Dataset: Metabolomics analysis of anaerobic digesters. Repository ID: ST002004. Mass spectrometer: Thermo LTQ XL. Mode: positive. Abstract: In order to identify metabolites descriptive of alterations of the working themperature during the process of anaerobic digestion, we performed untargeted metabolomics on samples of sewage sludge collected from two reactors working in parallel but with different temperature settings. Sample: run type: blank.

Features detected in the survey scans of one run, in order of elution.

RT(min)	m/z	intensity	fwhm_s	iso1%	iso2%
12.43	370.295	1.4e4	35	-	-
12.43	214.084	1.3e4	15	-	-
12.43	98.975	9.6e3	13	-	-
12.43	321.131	9.5e3	20	-	-
12.44	268.098	3.3e4	14	-	-
12.44	324.063	1.7e4	8	-	-
12.44	414.322	1.3e4	57	-	-
12.44	269.095	8.3e3	5	-	-
12.46	466.623	2.1e4	13	-	-
12.46	104.107	2.0e4	30	-	-
12.46	309.098	1.8e4	21	-	-
12.46	241.049	1.1e4	12	-	-
12.47	123.091	3.4e5	7	-	-
12.47	88.075	1.0e5	117	-	-
12.47	151.096	1.2e4	28	-	-
12.47	354.941	1.0e4	8	-	-
12.47	146.099	9.2e3	18	-	-
12.49	611.172	1.2e4	15	-	-
12.49	612.358	7.9e3	10	-	-
12.49	77.004	6.3e3	10	-	-
12.50	286.095	1.1e4	5	-	-
12.50	365.157	9.2e3	22	-	-
12.50	193.144	6.7e3	7	-	-
12.52	114.091	1.7e4	31	-	-
12.52	289.112	1.6e4	33	-	-
12.53	256.964	1.4e4	20	-	-
12.53	455.347	1.2e4	31	-	-
12.55	158.985	7.1e3	16	-	-
12.56	164.099	9.3e3	20	-	-
12.56	144.981	8.5e3	7	-	-
12.56	83.060	7.5e3	10	-	-
12.58	123.091	3.8e5	5	-	-
12.58	286.123	3.2e4	8	-	-
12.58	286.102	2.3e4	29	-	-
12.58	77.071	1.6e4	17	-	-
12.58	507.328	1.3e4	11	-	-
12.59	146.094	1.2e4	8	-	-
12.59	96.921	1.0e4	56	-	-
12.59	59.073	6.3e3	8	-	-
12.61	284.085	1.1e4	39	-	-
12.62	124.087	6.6e3	8	-	-
12.64	274.274	1.0e4	19	-	-
12.64	391.284	9.2e3	24	-	-
12.65	324.060	1.6e4	22	-	-
12.65	610.178	1.1e4	20	-	-
12.65	305.087	1.1e4	12	-	-
12.67	268.097	4.8e4	19	21	-
12.67	590.425	9.6e3	9	-	-
12.67	165.115	9.2e3	13	-	-
12.68	391.224	9.1e3	16	-	-
12.70	326.067	7.4e4	9	-	-
12.70	288.117	3.2e4	12	-	-
12.70	114.892	1.6e4	18	-	-
12.70	237.979	1.1e4	14	-	-
12.70	60.349	6.0e3	13	-	-
12.71	123.091	4.0e5	7	-	-
12.71	165.109	1.8e5	37	-	-
12.71	117.113	1.6e4	23	-	-
12.71	286.136	1.0e4	10	-	-
12.73	463.303	1.2e4	8	-	-
12.73	214.084	1.1e4	53	-	-
12.73	164.079	8.5e3	5	-	-
12.74	146.093	2.2e4	7	-	-
12.74	467.123	9.1e3	6	-	-
12.74	174.886	7.3e3	4	-	-
12.76	164.106	5.3e4	4	-	-
12.76	286.107	4.8e4	37	-	-
12.76	268.098	3.4e4	11	-	-
12.76	611.354	2.4e4	63	-	-
12.77	326.067	7.0e4	28	-	-
12.77	286.128	1.8e4	26	-	-
12.77	204.015	1.2e4	13	-	-
12.77	305.087	1.1e4	6	-	-
12.77	263.178	9.4e3	33	-	-
12.79	60.057	8.3e3	28	-	-
12.80	309.098	1.2e4	24	-	-
12.80	310.092	1.1e4	17	-	-
12.82	286.120	4.9e4	39	-	-
12.82	655.381	1.4e4	29	-	-
12.82	155.154	1.4e4	9	-	-
12.82	281.189	1.2e4	15	-	-
12.82	269.102	1.1e4	7	-	-
12.83	553.207	7.1e3	6	-	-
12.84	268.081	6.0e3	6	-	-
12.86	146.094	1.6e4	5	-	-
12.86	98.975	9.8e3	14	-	-
12.86	378.321	8.8e3	13	-	-
12.86	158.984	6.8e3	12	-	-
12.87	112.895	4.6e4	38	-	-
12.87	327.072	1.3e4	29	-	-
12.87	137.943	7.5e3	10	-	-
12.89	286.124	2.2e4	8	-	-
12.89	345.170	2.1e4	21	-	-
12.90	277.105	1.0e4	15	-	-
12.90	240.999	9.2e3	40	-	-
12.92	79.992	7.0e3	8	-	-
12.95	165.109	1.9e5	4	-	-
12.95	268.097	2.5e4	18	-	-
12.95	104.107	2.3e4	14	-	-
12.95	365.157	1.0e4	9	-	-
